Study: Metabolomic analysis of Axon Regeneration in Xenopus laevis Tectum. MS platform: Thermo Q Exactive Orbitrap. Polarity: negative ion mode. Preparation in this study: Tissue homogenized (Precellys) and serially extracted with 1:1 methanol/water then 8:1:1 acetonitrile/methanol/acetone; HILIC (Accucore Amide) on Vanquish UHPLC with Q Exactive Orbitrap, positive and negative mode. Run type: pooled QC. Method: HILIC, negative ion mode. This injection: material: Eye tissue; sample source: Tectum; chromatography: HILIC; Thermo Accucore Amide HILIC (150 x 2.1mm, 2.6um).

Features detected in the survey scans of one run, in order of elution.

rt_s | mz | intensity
680 | 136.8621 | 9.4e3
680 | 248.9606 | 8.5e3
680 | 105.9593 | 7.5e3
680 | 184.8859 | 6.6e3
680 | 170.9436 | 5.3e3
680 | 194.9882 | 4.4e3
680 | 130.9563 | 3.6e3
680 | 119.9459 | 3.5e3
680 | 136.8610 | 3.2e3
680 | 232.9146 | 2.8e3
680 | 238.9317 | 2.3e3
680 | 172.8295 | 2.0e3
680 | 270.9752 | 1.8e3
680 | 334.9024 | 1.6e3
680 | 196.9119 | 1.5e3
680 | 114.0163 | 1.4e3
680 | 118.9297 | 1.4e3
680 | 314.9183 | 9.3e2
680 | 300.9024 | 9.1e2
680 | 340.9196 | 8.9e2
680 | 354.9352 | 6.9e2
680 | 192.9642 | 5.7e2
680 | 145.0497 | 5.2e2
680 | 192.9582 | 4.8e2
682 | 386.9179 | 4.6e2
683 | 87.7111 | 9.1e2
685 | 82.9707 | 1.3e4
685 | 92.0058 | 1.2e4
685 | 158.8459 | 8.9e3
685 | 84.9499 | 4.8e3
685 | 87.7092 | 8.8e2
685 | 112.9823 | 6.7e2
685 | 254.9059 | 6.6e2
685 | 466.9389 | 6.5e2
685 | 789.3620 | 6.0e2
685 | 120.0373 | 5.8e2
685 | 118.0036 | 4.8e2
685 | 243.9470 | 4.3e2
688 | 208.9343 | 2.0e4
688 | 134.8644 | 1.8e4
